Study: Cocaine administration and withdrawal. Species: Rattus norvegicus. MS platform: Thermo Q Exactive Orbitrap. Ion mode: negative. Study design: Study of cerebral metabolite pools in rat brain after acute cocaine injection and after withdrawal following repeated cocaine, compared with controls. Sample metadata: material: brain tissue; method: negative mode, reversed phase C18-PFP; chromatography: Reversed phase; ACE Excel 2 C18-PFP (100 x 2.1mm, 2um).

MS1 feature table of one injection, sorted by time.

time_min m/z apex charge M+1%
4.18 791.2 3.6e4 1 33
4.18 281.2 1.3e4 - -
4.18 589.3 1.1e4 1 37
4.18 528.4 7.9e3 - -
4.18 437.2 7.8e3 - -
4.19 774.3 1.4e4 - -
4.19 250.7 8.7e3 - -
4.20 539.3 1.4e4 1 33
4.20 828.8 8.4e3 1 32
4.21 385.1 3.4e4 1 29
4.21 471.4 2.4e4 1 40
4.22 446.3 3.9e4 1 29
4.22 468.3 7.7e3 - -
4.22 355.2 6.5e3 - -
4.22 596.3 9.8e3 1 52
4.22 356.4 7.1e3 - -
4.23 307.2 8.1e3 1 28
4.23 958.0 7.1e3 - -
4.24 414.3 2.4e4 - -
4.24 436.3 7.2e3 - -
4.25 906.0 8.9e3 - -
4.26 413.2 1.6e4 - -
4.26 417.3 1.2e4 - -
4.26 948.5 8.2e3 1 33
4.27 281.2 2.8e4 1 21
4.28 393.2 1.8e4 1 20
4.28 431.2 1.6e4 - -
4.29 434.2 1.0e4 - -
4.30 549.5 3.6e4 1 30
4.30 274.3 6.8e3 1 24
4.31 283.2 1.3e4 - -
4.31 347.2 1.2e4 - -
4.31 471.4 1.1e4 - -
4.32 299.2 1.6e4 1 19
4.32 539.3 1.0e4 - -
4.33 404.3 6.2e3 - -
4.33 395.3 3.8e4 1 23
4.33 487.3 1.8e4 1 34
4.33 314.1 1.4e4 1 29
4.33 183.1 6.4e3 - -
4.33 520.3 6.1e3 - -
4.34 423.3 9.7e3 - -
4.35 410.2 1.6e4 - -
4.35 745.7 1.1e4 - -
4.35 227.2 1.0e4 - -
4.35 414.3 8.1e3 - -
4.36 745.1 4.6e4 - -
4.36 351.2 1.4e4 1 21
4.36 252.1 1.2e4 - -
4.36 944.4 7.0e3 1 44
4.36 477.3 6.5e3 - -
4.37 226.1 1.4e4 - -
4.37 329.3 7.2e3 - -
4.37 345.2 6.8e3 - -
4.37 342.1 8.1e3 - -
4.37 411.3 7.3e3 - -
4.38 206.2 1.2e4 - -
4.39 229.1 1.5e4 1 16
4.39 992.8 1.2e4 - -
4.40 142.2 3.6e4 - -
4.40 307.2 3.3e4 1 17
4.40 413.2 1.5e4 - -
4.40 391.0 1.3e4 1 35
4.40 497.1 8.8e3 1 37
4.41 331.2 3.1e4 1 25
4.41 346.1 1.9e4 1 26
4.41 330.2 8.8e3 - -
4.42 395.2 4.9e4 1 26
4.42 297.3 1.9e4 1 19
4.42 459.2 1.2e4 1 44
4.44 955.2 9.2e3 - -
4.44 581.2 1.4e4 1 45
4.45 235.2 2.0e4 - -
4.45 466.3 1.0e4 1 46
4.45 559.3 6.6e3 - -
4.46 493.3 2.0e4 - -
4.46 304.3 1.1e4 - -
4.46 598.6 1.0e4 - -
4.46 239.1 8.6e3 - -
4.46 154.1 7.7e3 - -
4.48 355.2 1.4e4 - -
4.48 356.9 6.5e3 - -
4.49 354.3 6.1e3 - -
4.50 955.0 1.4e4 1 48
4.50 795.7 9.5e3 1 22
4.51 599.1 6.1e3 - -
4.52 493.3 2.9e4 1 37
4.52 235.2 2.6e4 - -
4.52 515.3 2.0e4 1 34
4.52 882.8 1.5e4 - -
4.52 528.3 1.5e4 1 43
4.52 264.1 9.3e3 - -
4.52 550.4 8.0e3 1 48
4.52 424.3 2.0e4 1 44
4.52 446.4 7.7e3 - -
4.53 166.1 2.7e4 - -
4.53 355.2 2.6e4 1 37
4.53 367.2 1.1e4 - -
4.53 227.2 1.1e4 - -
4.53 461.3 7.2e3 - -
4.53 439.3 7.2e3 - -
4.53 438.4 6.3e3 - -
4.54 444.3 2.3e4 1 25
4.54 281.2 7.3e3 - -
4.54 466.3 6.6e3 - -
4.55 341.2 2.0e4 1 34
4.55 436.3 8.8e3 - -
4.55 607.4 6.4e3 - -
4.56 211.1 1.7e4 - -
4.56 392.3 9.0e3 - -
4.56 736.6 1.9e4 1 39
4.56 174.2 8.7e3 - -
4.56 414.2 8.4e3 - -
4.56 705.0 6.6e3 1 54
4.57 505.4 7.5e3 - -
4.58 397.3 3.0e4 1 28
4.58 215.2 1.6e4 - -
4.58 283.3 8.9e3 - -
4.59 403.2 1.1e4 - -
4.59 307.2 6.6e3 - -
4.60 157.1 5.0e4 - -
4.60 557.7 8.9e3 - -
4.60 476.3 7.6e3 - -
4.60 401.0 6.7e3 - -
4.61 262.1 1.1e4 - -
4.61 366.2 1.1e4 - -
4.61 423.3 8.9e3 - -
4.61 424.3 7.5e3 - -
4.61 388.3 7.3e3 - -
4.61 558.0 7.2e3 - -
4.62 452.2 1.7e4 - -
4.62 898.8 1.5e4 - -
4.62 291.2 1.0e4 - -
4.62 474.3 1.0e4 - -
4.62 278.2 9.9e3 1 32
4.63 239.1 5.1e4 1 14
4.63 187.1 6.5e3 - -
4.63 621.5 3.0e4 1 45
4.63 310.4 1.1e4 - -
4.63 297.2 8.1e3 - -
4.64 399.1 1.0e4 1 27
4.64 463.5 6.2e3 - -
4.65 377.0 4.2e4 1 28
4.65 587.1 1.7e4 - -
4.65 609.4 1.3e4 - -
4.65 588.0 1.2e4 - -
4.65 610.4 8.5e3 - -
4.65 631.2 7.9e3 1 45
4.65 780.4 7.2e3 1 46
4.65 228.4 6.1e3 - -
4.66 299.3 2.6e4 1 21
4.66 338.2 1.3e4 - -
4.66 227.2 8.3e3 - -
4.66 901.5 7.2e3 - -
4.66 626.7 6.7e3 - -
4.66 754.2 6.1e3 1 62
4.67 417.0 2.9e4 1 30
4.67 667.3 1.6e4 1 47
4.67 771.1 7.5e3 1 76
4.67 649.3 7.1e3 1 47
4.67 738.7 6.3e3 1 41
4.67 439.2 2.1e4 - -
4.67 241.2 1.3e4 - -
4.70 424.3 7.3e3 - -
4.71 335.1 4.4e4 1 26
4.71 364.3 2.2e4 1 24
4.71 253.2 1.6e4 - -
4.71 167.0 1.2e4 1 18
4.71 525.3 7.2e3 1 47
4.71 448.1 6.4e3 - -
4.72 357.2 4.3e4 1 18
4.72 271.2 2.3e4 - -
4.72 339.3 1.8e4 - -
4.72 441.2 1.1e4 - -
4.72 272.4 8.2e3 - -
4.72 992.1 7.5e3 - -
4.73 422.3 3.4e4 1 34
4.73 283.2 1.1e4 - -
4.73 356.5 9.7e3 - -
4.73 315.2 8.4e3 - -
4.73 440.3 7.7e3 - -
4.73 399.2 2.9e4 1 25
4.73 188.1 1.7e4 - -
4.73 188.9 1.1e4 - -
4.73 483.0 9.9e3 1 34
4.73 505.1 9.0e3 - -
4.74 301.3 9.3e3 - -
4.74 471.3 7.4e3 - -
4.74 206.9 6.2e3 - -
4.75 250.9 8.7e3 - -
4.77 320.2 4.6e4 1 23
4.77 342.3 1.6e4 - -
4.77 531.6 6.2e3 - -
4.78 303.2 2.0e4 1 29
4.78 213.2 1.9e4 - -
4.78 425.2 1.6e4 1 39
4.78 448.1 9.0e3 1 45
4.78 356.2 8.6e3 - -
4.78 193.1 6.1e3 - -
4.79 363.0 1.7e4 - -
4.79 362.4 7.4e3 - -
4.79 392.4 6.5e3 - -
4.80 359.3 3.6e4 1 26
4.80 502.2 1.2e4 - -
4.80 374.3 2.6e4 1 35
4.80 227.2 1.8e4 - -
4.80 348.0 1.6e4 1 32
4.80 502.3 1.2e4 - -
4.80 465.2 7.9e3 - -
4.80 350.1 7.3e3 - -
4.80 334.7 6.7e3 - -
4.80 547.4 6.0e3 - -
4.81 981.6 8.8e3 - -
4.82 428.2 2.7e4 1 27
4.82 511.8 1.4e4 - -
4.82 477.3 1.3e4 - -
4.82 317.2 1.2e4 - -
4.82 315.2 1.1e4 - -
4.82 209.2 1.0e4 - -
4.82 507.1 8.3e3 - -
4.82 478.3 7.2e3 - -
4.82 972.4 6.1e3 - -
4.83 405.4 2.5e4 - -
4.83 369.3 1.5e4 1 39
4.83 534.1 9.2e3 1 55
4.83 402.3 8.6e3 - -
4.83 471.3 7.3e3 - -
4.84 379.3 3.7e4 - -
4.84 327.3 7.4e3 - -
4.84 323.2 6.6e3 - -
4.84 345.5 3.2e4 1 24
4.84 344.5 2.6e4 - -
4.84 343.5 1.9e4 - -
4.84 342.4 1.2e4 - -
4.84 340.4 7.9e3 - -
4.84 341.4 6.6e3 - -
4.85 334.4 7.2e3 - -
4.85 861.0 6.5e3 - -
4.86 213.1 5.0e4 1 19
4.86 563.3 2.7e4 1 42
4.86 861.6 2.2e4 - -
4.86 270.3 1.7e4 1 21
4.86 355.2 1.2e4 - -
4.86 322.3 6.4e3 - -
4.87 156.3 4.1e4 - -
4.87 335.3 3.3e4 1 30
4.87 857.5 2.5e4 - -
4.87 337.3 2.3e4 1 29
4.87 693.6 1.9e4 1 45
4.87 419.0 1.1e4 - -
4.87 585.3 1.0e4 1 34
4.87 441.1 7.8e3 - -
4.87 328.3 6.9e3 - -
4.87 239.2 1.0e4 - -
4.87 431.2 8.4e3 - -
4.88 287.3 4.6e4 1 15
4.88 455.4 1.2e4 - -
4.88 348.3 1.1e4 - -
4.88 180.1 1.0e4 - -
4.88 383.2 7.7e3 - -
4.88 456.5 6.9e3 - -
4.88 747.1 6.2e3 - -
4.89 986.4 1.2e4 - -
4.89 416.3 9.5e3 - -
4.89 503.1 8.6e3 - -
4.89 929.4 8.6e3 - -
4.89 491.4 8.6e3 - -
4.89 500.2 7.0e3 - -
4.89 386.4 6.1e3 - -
4.89 229.1 3.0e4 - -
4.89 811.4 8.6e3 - -
4.89 993.3 8.5e3 - -
4.89 481.2 8.5e3 - -
4.89 351.2 6.6e3 - -
4.90 381.2 3.3e4 1 35
4.90 380.3 2.8e4 - -
4.90 868.1 1.4e4 - -
4.90 236.2 1.3e4 - -
4.90 520.4 1.2e4 1 48
4.90 303.2 1.1e4 - -
4.90 121.0 8.2e3 - -
4.90 592.1 6.1e3 - -
4.91 215.1 4.4e4 1 17
4.91 187.2 1.7e4 - -
4.91 195.1 1.5e4 - -
4.91 281.1 1.4e4 - -
4.91 260.1 8.7e3 - -
4.91 563.3 8.5e3 - -
4.91 878.3 8.1e3 - -
4.91 900.2 6.9e3 - -
4.91 866.5 6.8e3 - -
4.91 197.1 6.4e3 - -
4.91 284.2 6.2e3 - -
4.91 872.3 7.6e3 - -
4.91 959.0 6.0e3 - -
4.92 311.3 2.0e4 - -
4.92 183.1 1.4e4 - -
4.92 535.4 1.1e4 - -
4.92 536.5 7.2e3 - -
4.92 368.3 6.3e3 - -
4.93 171.1 5.1e4 1 14
4.93 377.3 1.8e4 1 35
4.93 968.4 9.9e3 - -
4.93 921.6 9.7e3 1 59
4.93 483.2 8.8e3 - -
4.93 431.2 8.0e3 - -
4.93 848.9 7.6e3 - -
4.93 390.3 7.5e3 - -
4.93 391.1 6.2e3 - -
4.94 376.3 3.3e4 - -
4.94 975.5 1.3e4 - -
4.94 250.3 1.4e4 - -
4.94 309.2 1.3e4 1 21
4.94 315.3 9.8e3 - -
4.94 487.3 9.6e3 - -
4.94 342.2 8.6e3 - -
4.94 341.3 6.1e3 - -
4.95 253.2 1.0e4 1 30
4.96 319.3 2.5e4 1 22
4.96 327.3 9.2e3 1 32
4.96 340.3 8.4e3 - -
4.96 358.2 7.4e3 - -
4.96 272.9 6.4e3 - -
4.97 399.2 2.0e4 - -
4.97 211.1 1.6e4 - -
4.97 207.2 1.2e4 - -
4.97 285.2 1.1e4 - -
4.97 301.2 1.1e4 - -
4.98 449.2 2.8e4 - -
4.98 313.3 1.6e4 - -
4.98 450.3 1.4e4 - -
4.98 344.2 8.2e3 - -
4.98 879.9 6.9e3 - -
4.98 509.3 6.4e3 - -
4.98 497.2 3.5e4 - -
4.98 369.1 1.8e4 - -
4.98 519.3 1.6e4 1 40
4.98 536.4 1.3e4 - -
4.98 583.4 1.1e4 - -
4.98 990.5 1.1e4 - -
4.98 277.2 1.0e4 - -
4.98 883.7 9.3e3 - -
4.98 908.2 8.4e3 - -
4.98 476.4 8.1e3 - -
4.98 537.3 7.8e3 - -
4.98 440.5 6.8e3 - -
4.98 389.2 6.8e3 - -
4.98 350.4 6.4e3 - -
4.99 510.8 3.5e4 - -
4.99 195.1 3.2e4 1 16
4.99 248.2 2.9e4 - -
4.99 444.3 2.3e4 - -
4.99 422.3 2.0e4 - -
4.99 325.3 2.0e4 - -
4.99 466.6 1.7e4 - -
4.99 897.6 1.0e4 - -
4.99 359.2 8.6e3 - -
4.99 994.2 8.4e3 - -
4.99 405.3 8.2e3 - -
4.99 909.1 7.9e3 - -
4.99 432.4 7.8e3 - -
4.99 841.6 7.2e3 - -
4.99 287.3 6.3e3 - -
5.00 464.4 3.5e4 1 23
5.00 966.1 2.2e4 1 32
5.00 510.3 2.1e4 - -
5.00 803.3 2.1e4 1 45
5.00 894.0 1.3e4 1 41
5.00 805.1 1.1e4 - -
5.00 899.1 1.0e4 - -
5.00 910.3 9.5e3 - -
5.00 477.2 9.2e3 - -
5.00 868.6 7.8e3 - -
5.00 918.7 6.9e3 - -
5.00 855.6 6.6e3 - -
5.01 877.0 1.4e4 - -
5.01 446.1 1.4e4 - -
5.01 832.3 1.2e4 1 46
5.01 370.2 9.2e3 - -
5.01 443.2 7.8e3 - -
5.01 459.3 6.2e3 - -
5.01 239.2 4.2e4 1 14
5.01 453.1 2.3e4 1 42
5.01 920.9 1.9e4 - -
5.01 876.3 1.8e4 1 36
5.01 292.2 1.8e4 - -
5.01 334.4 1.8e4 - -
5.01 922.4 1.7e4 - -
5.01 831.4 1.3e4 - -
5.01 896.7 1.0e4 - -
5.01 991.2 9.7e3 - -
5.01 980.7 9.0e3 - -
5.01 472.4 7.5e3 - -
5.01 558.5 7.3e3 - -
5.01 752.3 6.9e3 - -
5.02 257.2 3.1e4 1 18
5.02 943.3 3.0e4 1 51
5.02 429.3 2.1e4 - -
5.02 538.8 1.6e4 - -
5.02 965.5 1.2e4 - -
